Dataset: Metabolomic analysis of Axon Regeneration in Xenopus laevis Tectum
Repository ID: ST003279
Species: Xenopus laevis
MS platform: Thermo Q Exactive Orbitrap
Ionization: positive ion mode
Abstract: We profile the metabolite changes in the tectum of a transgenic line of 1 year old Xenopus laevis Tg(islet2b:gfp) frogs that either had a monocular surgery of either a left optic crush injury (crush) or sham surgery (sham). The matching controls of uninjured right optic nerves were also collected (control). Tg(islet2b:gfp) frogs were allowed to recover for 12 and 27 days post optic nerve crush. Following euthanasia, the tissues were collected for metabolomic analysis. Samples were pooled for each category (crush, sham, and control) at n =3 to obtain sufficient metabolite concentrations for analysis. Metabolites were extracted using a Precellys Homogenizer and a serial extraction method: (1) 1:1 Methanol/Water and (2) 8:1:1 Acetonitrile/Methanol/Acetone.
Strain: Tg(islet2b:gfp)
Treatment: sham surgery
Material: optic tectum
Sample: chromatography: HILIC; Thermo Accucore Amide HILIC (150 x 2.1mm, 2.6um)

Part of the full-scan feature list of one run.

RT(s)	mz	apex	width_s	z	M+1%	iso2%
161	256.2989	5.7e6	4	1	20	2
161	836.5193	4.4e6	21	1	53	-
161	182.1031	4.0e6	31	1	7	-
161	298.3093	3.8e6	4	-	-	-
161	333.3331	3.3e6	4	1	14	-
161	774.5405	2.7e6	21	1	54	-
161	146.1171	1.4e6	4	-	-	-
162	83.0607	1.4e8	5	-	-	-
162	138.0487	1.9e6	24	1	5	-
163	138.0658	1.6e6	14	-	-	-
168	284.3300	4.6e7	5	-	-	-
168	137.0453	3.5e7	5	-	-	-
168	154.0718	7.7e6	14	1	5	-
168	304.2986	4.9e6	4	-	-	-
168	178.0717	4.8e6	12	1	9	-
168	104.1071	3.0e6	5	-	-	-
168	100.1122	2.2e6	13	-	-	-
168	750.5409	1.8e6	25	1	51	-
168	790.5352	1.6e6	20	1	42	-
169	83.0607	1.5e8	10	1	4	-
169	81.0451	1.7e7	13	-	-	-
169	95.0606	1.5e7	14	1	6	-
169	123.0789	7.1e6	9	1	8	-
170	82.0529	7.5e6	14	-	-	-
170	97.0398	3.1e6	20	1	5	-
171	81.0451	1.7e7	4	-	-	-
172	83.0607	1.2e8	4	-	-	-
172	82.0529	7.2e6	5	-	-	-
173	137.0453	2.1e7	4	-	-	-
174	104.1070	1.6e6	7	-	-	-
177	81.0451	1.7e7	4	1	4	1
177	82.0529	7.8e6	8	1	4	-
177	138.0658	1.7e6	126	-	-	-
178	83.0607	1.2e8	6	-	-	-
181	284.3300	4.4e7	13	-	-	-
181	137.0453	2.2e7	15	-	-	-
181	74.0969	6.7e6	16	-	-	-
181	286.3092	4.6e6	22	1	17	2
181	104.1070	4.3e6	4	1	5	-
181	792.5511	2.7e6	30	1	46	12
181	764.5197	2.5e6	29	1	52	-
181	86.0967	2.4e6	4	-	-	-
181	102.0914	1.7e6	32	-	-	-
182	82.0529	7.1e6	5	-	-	-
185	130.1587	4.0e6	15	1	9	-
185	114.0661	2.9e6	12	1	5	-
186	285.3333	8.5e6	5	-	-	-
186	104.1071	3.8e6	4	1	6	-
186	298.3093	3.0e6	7	1	20	-
186	86.0967	2.3e6	4	-	-	-
186	300.3249	1.7e6	8	1	22	-
187	81.0451	1.3e7	6	-	-	-
189	95.0605	1.3e7	5	-	-	-
189	123.0789	6.1e6	5	-	-	-
190	83.0607	1.3e8	15	-	-	-
192	81.0451	1.6e7	7	-	-	-
193	83.0607	1.1e8	4	-	-	-
193	95.0605	1.2e7	5	-	-	-
195	806.5664	2.4e7	15	1	50	18
195	782.5670	8.7e6	19	1	51	11
195	780.5509	7.1e6	19	1	50	-
195	832.5818	5.1e6	15	1	56	-
195	834.5983	3.8e6	15	1	54	13
195	804.5506	2.8e6	14	1	52	-
196	759.5700	2.9e6	19	-	-	-
196	734.5564	1.9e6	18	1	15	-
198	83.0607	1.1e8	6	-	-	-
198	81.0451	1.4e7	9	-	-	-
198	95.0605	1.3e7	7	-	-	-
200	82.0529	6.6e6	29	1	5	-
201	83.0607	1.1e8	4	-	-	-
201	95.0605	1.1e7	5	-	-	-
201	758.5666	6.5e6	19	-	-	-
201	74.0969	3.5e6	13	-	-	-
201	730.5354	2.8e6	20	-	-	-
202	123.0789	5.3e6	12	-	-	-
202	786.5979	2.5e6	19	-	-	-
203	83.0607	1.1e8	4	-	-	-
204	100.1122	6.2e6	31	-	-	-
206	83.0607	1.1e8	7	-	-	-
207	732.5510	3.2e7	25	1	44	-
207	760.5823	2.9e7	19	1	48	12
207	95.0605	1.1e7	4	-	-	-
207	746.6031	4.2e6	23	1	45	10
207	81.3937	1.5e6	21	-	-	-
207	84.5082	1.4e6	24	-	-	-
208	734.5671	2.1e6	25	1	69	18
208	718.5720	1.5e6	17	1	42	-
209	100.1122	7.4e6	5	-	-	-
211	95.0606	1.2e7	13	-	-	-
214	100.1122	1.0e7	6	-	-	-
216	81.0451	1.4e7	13	-	-	-
221	141.1381	2.2e6	36	1	9	-
222	100.1122	1.5e7	10	-	-	-
222	502.2908	1.4e6	24	1	30	5
223	526.2908	3.8e6	24	-	-	-
224	83.0607	1.1e8	9	-	-	-
224	81.0451	1.5e7	5	-	-	-
224	123.0789	5.3e6	21	-	-	-
224	329.3149	2.8e6	12	1	22	2
225	74.0969	7.1e6	6	-	-	-
228	83.0607	9.5e7	4	-	-	-
228	100.1122	1.8e7	14	1	6	-
228	284.3300	1.1e7	14	-	-	-
228	301.2838	7.5e6	23	1	17	1
228	329.3149	3.2e6	16	-	-	-
229	102.1278	5.1e6	9	-	-	-
229	568.3376	3.8e6	25	1	36	6
230	83.0607	9.8e7	6	-	-	-
230	522.3535	7.1e6	23	1	30	4
230	544.3377	2.2e6	24	1	29	5
230	497.3413	1.6e6	20	1	15	-
230	118.1225	1.4e6	8	-	-	-
232	83.0607	9.9e7	4	-	-	-
234	95.0606	1.1e7	3	-	-	-
235	74.0969	7.7e6	14	-	-	-
237	83.0607	9.8e7	9	-	-	-
237	118.1225	4.5e6	7	-	-	-
238	100.1122	1.5e7	6	-	-	-
238	74.0969	8.4e6	5	-	-	-
238	102.1278	7.8e6	10	-	-	-
238	113.1073	4.3e6	9	-	-	-
239	496.3379	5.5e6	23	-	-	-
239	494.3222	5.0e6	27	1	26	-
239	158.1535	2.7e6	12	1	10	-
240	81.0451	1.5e7	16	-	-	-
240	95.0606	1.2e7	13	-	-	-
241	83.0607	9.9e7	7	-	-	-
243	102.1278	7.7e6	7	1	6	-
243	202.1795	6.8e6	5	-	-	-
244	123.0789	5.1e6	5	-	-	-
246	118.1225	1.2e7	6	-	-	-
246	74.0969	1.0e7	9	-	-	-
247	83.0607	1.2e8	4	-	-	-
247	95.0606	1.7e7	13	-	-	-
247	102.1278	8.6e6	13	-	-	-
247	102.0915	3.2e6	52	-	-	-
248	284.3301	1.3e7	7	-	-	-
249	83.0607	9.9e7	5	-	-	-
249	81.0451	1.5e7	4	-	-	-
249	210.1329	4.2e6	5	-	-	-
249	97.0398	3.4e6	105	-	-	-
250	74.0969	9.9e6	3	-	-	-
251	81.0451	1.5e7	13	-	-	-
251	118.1225	1.3e7	4	-	-	-
252	83.0607	1.0e8	4	-	-	-
252	74.0969	1.1e7	7	-	-	-
254	118.1225	2.0e7	5	1	6	-
254	284.3301	1.4e7	5	-	-	-
254	74.0969	1.3e7	3	-	-	-
254	153.0897	3.5e6	9	1	5	36
254	570.2806	2.5e6	17	1	31	5
254	203.1829	2.3e6	7	1	6	-
254	111.0917	2.3e6	26	1	6	-
254	158.1535	1.7e6	7	-	-	-
254	246.2055	1.6e6	6	-	-	-
254	337.1450	1.6e6	13	1	24	-
255	113.1073	1.3e7	9	1	7	-
255	210.1329	1.0e7	7	-	-	-
256	83.0607	9.4e7	7	-	-	-
256	81.0451	1.3e7	4	-	-	-
258	210.1328	1.9e7	3	1	0	-
263	83.0607	9.3e7	8	1	0	-
263	81.0451	1.4e7	21	-	-	-
263	95.0605	1.1e7	6	-	-	-
263	123.0789	4.5e6	46	-	-	-
266	210.1329	1.8e7	4	-	-	-
266	74.0969	1.2e7	14	-	-	-
267	118.1225	1.4e7	7	-	-	-
267	95.0606	1.3e7	6	-	-	-
267	100.1122	5.6e6	18	-	-	-
268	83.0607	9.1e7	7	-	-	-
268	88.0760	3.7e6	28	1	5	-
269	118.1225	1.2e7	5	-	-	-
269	95.0606	1.0e7	7	-	-	-
269	104.1071	5.4e6	6	-	-	-
269	211.1362	1.8e6	19	1	4	-
270	113.1073	7.7e6	8	-	-	-
271	83.0607	8.5e7	5	-	-	-
273	104.1070	4.8e7	4	-	-	-
273	74.0969	1.6e7	9	-	-	-
273	118.1225	9.8e6	8	-	-	-
274	104.1071	9.4e7	5	1	9	-
275	104.1071	1.3e8	4	1	6	-
275	83.0607	8.1e7	3	-	-	-
277	83.0607	7.2e7	4	-	-	-
278	104.1070	3.2e8	4	1	4	-
279	104.1070	2.6e8	6	1	5	-
279	83.0607	8.1e7	5	-	-	-
279	95.0606	1.0e7	20	-	-	-
280	97.0398	2.9e6	16	-	-	-
281	104.1070	4.3e8	4	1	6	-
281	81.0451	1.2e7	10	1	5	-
281	166.0857	2.7e6	18	-	-	-
281	116.1069	2.2e6	23	1	7	-
283	104.1070	3.6e8	4	1	9	-
284	104.1070	5.9e8	6	1	6	-
284	210.1329	5.0e6	10	-	-	-
285	84.0641	3.6e6	16	-	-	-
285	88.0760	1.6e6	6	-	-	-
287	83.0607	7.3e7	10	1	0	-
287	102.1279	1.5e6	23	-	-	-
288	102.0551	4.2e6	134	1	5	1
289	81.0451	8.8e6	6	-	-	-
289	105.1041	2.1e6	16	-	-	-
289	106.1113	1.4e6	24	-	-	-
290	104.1046	2.1e6	6	-	-	-
291	83.0607	6.8e7	6	-	-	-
292	104.1070	5.6e8	5	1	5	-
292	105.1104	3.1e7	5	1	3	-
293	166.0858	3.4e6	7	1	8	-
294	87.0919	2.0e6	6	-	-	-
296	104.1071	5.5e8	5	1	4	-
297	83.0607	4.9e7	3	-	-	-
298	104.1070	4.6e8	5	-	-	-
298	74.0969	1.3e7	8	-	-	-
298	82.0529	2.8e6	4	1	6	-
298	106.0863	2.0e6	10	1	5	-
298	87.0919	2.0e6	6	-	-	-
299	83.0607	7.2e7	8	1	4	-
299	138.1217	1.6e7	6	-	-	-
299	95.0606	6.6e6	8	-	-	-
299	132.1016	5.0e6	12	-	-	-
299	210.1330	4.6e6	7	-	-	-
299	105.0424	3.7e6	9	-	-	-
299	113.1073	2.1e6	8	-	-	-
299	144.9818	1.8e6	20	1	4	-
299	179.1480	1.3e6	4	-	-	-
301	83.0607	5.4e7	12	1	5	-
304	104.1071	4.5e8	7	1	0	-
304	105.1105	2.5e7	7	-	-	-
304	74.0970	1.8e7	4	-	-	-
305	79.9901	2.9e6	8	-	-	-
306	74.0969	7.0e6	4	-	-	-
308	104.1072	3.0e8	4	1	0	-
308	138.1217	8.2e6	5	-	-	-
308	284.3304	3.8e6	4	1	20	3
310	74.0970	2.0e7	4	1	4	-
310	105.1104	1.7e7	4	1	4	-
310	105.0424	1.3e7	6	1	5	-
310	79.9902	1.0e7	4	1	3	8
310	81.0452	3.9e6	4	-	-	-
310	113.1074	1.8e6	4	1	7	-
310	106.0864	1.6e6	5	-	-	-
312	74.0970	1.6e6	5	-	-	-
314	104.1072	2.3e8	5	1	0	-
314	105.1105	1.2e7	5	1	2	-
314	74.0970	8.7e6	4	-	-	-
314	144.9819	1.4e6	5	-	-	-
315	104.1071	1.8e8	4	1	0	-
315	105.1105	1.0e7	4	1	3	-
315	138.1218	5.7e6	6	-	-	-
315	284.3306	3.6e6	4	1	20	2
315	113.1075	1.4e6	4	1	6	-
316	74.0970	8.1e6	3	-	-	-
316	105.0425	7.3e6	6	-	-	-
320	105.1106	5.0e6	4	1	5	1
321	74.0970	1.7e7	6	1	4	-
321	138.1218	4.1e6	5	1	4	-
321	104.1056	2.6e6	4	-	-	-
321	104.1090	1.9e6	4	1	7	27
322	105.0424	3.5e6	8	-	-	-
324	104.1072	1.1e8	3	-	-	-
324	226.9510	1.8e6	5	1	3	1
324	158.9638	1.6e6	8	1	2	-
324	113.1075	1.5e6	8	-	-	-
325	105.0425	1.0e7	6	1	4	-
326	104.1072	1.8e8	3	-	-	-
326	74.0970	1.5e7	4	-	-	-
326	284.3305	5.8e6	6	1	20	2
332	105.0424	2.9e6	4	1	0	-
334	104.1071	4.1e7	4	1	5	-
334	105.0424	9.6e6	9	1	0	-
334	74.0969	4.0e6	3	1	4	-
334	79.9902	2.1e6	8	1	2	-
334	284.3302	1.4e6	4	1	20	1
338	104.1071	2.8e7	6	-	-	-
338	74.0969	2.9e6	4	-	-	-
338	79.9902	1.4e6	5	-	-	-
340	104.1071	2.1e7	4	-	-	-
343	104.1071	1.4e7	4	1	0	-
343	105.0424	2.0e6	12	-	-	-
345	104.1071	2.4e7	4	1	0	-
345	105.0424	4.9e6	4	-	-	-
351	104.1071	2.9e6	8	-	-	-
355	104.1071	3.1e6	6	-	-	-
362	104.1071	2.0e6	5	-	-	-
368	104.1071	2.1e6	4	1	7	-
370	104.1071	2.8e6	8	1	5	-
374	104.1071	2.3e6	6	1	5	-
388	104.1071	1.9e6	4	-	-	-
393	104.1071	2.7e6	5	1	0	-
402	104.1071	2.2e6	3	-	-	-
410	104.1071	3.3e6	6	1	5	-
423	104.1071	2.0e6	4	1	6	-
430	104.1071	2.3e6	6	1	5	-
435	104.1071	1.6e6	6	1	8	-
437	104.1071	2.8e6	4	1	1	-
449	104.1071	5.3e6	4	1	6	-
500	104.1071	1.9e6	5	1	5	-
560	104.1071	1.4e6	8	1	5	-
717	104.1071	2.1e6	7	1	0	-
725	104.1071	3.2e6	5	-	-	-
728	105.0424	1.8e6	4	1	4	-
729	284.3302	1.6e6	4	1	20	2
732	104.1071	5.9e6	4	1	5	-
732	74.0969	1.6e6	4	-	-	-
737	104.1071	2.6e6	3	1	12	-
739	105.0424	1.4e6	4	1	4	-
745	104.1071	2.5e6	5	-	-	-
748	104.1071	1.2e7	3	1	5	-
748	74.0969	3.7e6	4	1	4	-
748	105.0424	2.9e6	5	1	5	-
748	284.3301	2.1e6	4	-	-	-
753	104.1071	1.2e7	4	-	-	-
753	74.0969	3.0e6	5	-	-	-
753	105.0424	2.0e6	8	-	-	-
753	86.0968	1.5e6	8	-	-	-
757	104.1071	1.5e7	3	1	0	-
757	105.0425	3.3e6	3	1	3	-
758	104.1072	2.8e7	7	1	0	-
758	284.3304	7.1e6	3	1	19	2
758	74.0970	5.6e6	3	1	4	-
758	102.0916	4.6e6	3	1	5	1
758	105.1105	1.5e6	3	1	2	-
766	104.1072	1.1e7	5	1	0	-
767	104.1071	1.9e7	4	1	0	-
767	284.3302	7.1e6	3	1	21	2
767	74.0969	3.6e6	3	1	0	-
774	104.1071	2.0e6	4	-	-	-
775	284.3302	2.4e6	4	1	19	2
785	104.1071	2.0e7	4	1	0	-
785	284.3303	3.7e6	4	1	20	2
785	105.0425	2.0e6	4	1	4	-
790	104.1072	3.4e7	4	1	0	-
790	284.3304	6.2e6	4	1	20	2
790	105.0425	2.9e6	4	1	4	-
790	105.1105	1.8e6	4	1	1	-
790	88.1125	1.6e6	4	1	5	-
794	104.1071	8.7e6	4	1	0	-
794	284.3302	3.2e6	5	1	20	-
794	74.0969	2.3e6	4	1	4	-
794	105.0424	1.6e6	4	1	5	-
803	284.3304	8.1e6	4	1	20	2
803	105.0425	2.2e6	4	1	4	-
803	105.1105	2.1e6	4	1	2	-
803	88.1125	2.0e6	7	1	5	-
803	167.1539	1.4e6	4	1	11	5
805	104.1071	4.6e6	4	1	1	2
808	104.1072	1.3e7	6	-	-	-
808	74.0970	2.9e6	9	-	-	-
812	104.1072	2.2e7	4	1	5	-
812	284.3303	7.0e6	4	1	21	2
812	74.0970	4.1e6	4	1	4	-
812	102.0916	2.6e6	9	1	5	-
812	105.0425	1.9e6	4	1	3	-
816	104.1071	4.2e7	4	1	0	-
816	284.3303	1.7e7	4	1	20	2
816	86.0968	9.3e6	4	1	5	-
816	102.0915	4.7e6	4	1	5	1
816	105.0425	3.4e6	4	1	5	-
816	298.3096	3.0e6	4	1	20	-
816	167.1539	2.9e6	4	1	10	4
816	332.3302	2.8e6	4	1	24	2
816	105.1105	2.4e6	4	1	2	-
816	304.2990	2.3e6	4	1	22	2
816	282.3147	2.1e6	4	1	18	6
816	88.1125	1.9e6	3	1	5	-
816	146.1172	1.8e6	4	1	6	-
816	352.1814	1.5e6	4	1	24	2
816	256.2991	1.5e6	4	1	21	-
816	279.0926	1.5e6	4	1	17	-
816	83.0608	1.3e6	4	1	4	-
820	104.1071	4.3e7	5	1	5	-
820	284.3303	1.2e7	4	1	21	2
820	74.0969	8.9e6	4	1	4	-
820	105.0424	5.1e6	4	1	5	-
820	102.0915	4.5e6	4	1	6	1
820	88.1124	2.3e6	5	1	4	-
820	83.0608	2.0e6	3	1	3	-
820	332.3301	2.0e6	4	1	22	3
820	298.3095	1.9e6	4	1	23	3
820	167.1539	1.8e6	3	1	10	5
820	304.2989	1.6e6	4	1	19	-
820	282.3147	1.4e6	4	1	18	-
823	86.0968	6.6e6	4	1	6	-
823	74.0969	5.7e6	4	1	6	-
825	86.0968	1.7e6	8	-	-	-
826	104.1071	1.7e7	3	-	-	-
826	74.0969	4.0e6	3	-	-	-
826	105.0424	1.7e6	3	-	-	-
830	74.0969	4.9e6	4	1	8	-
830	102.0915	4.7e6	5	1	5	1
830	105.0424	2.7e6	5	1	4	-
830	88.1124	2.2e6	6	1	5	-
830	105.1105	2.1e6	6	1	2	-
831	74.0969	6.9e6	6	1	6	-
831	83.0608	1.4e6	3	-	-	-
833	104.1071	4.0e7	4	-	-	-
833	284.3302	1.4e7	6	1	19	2
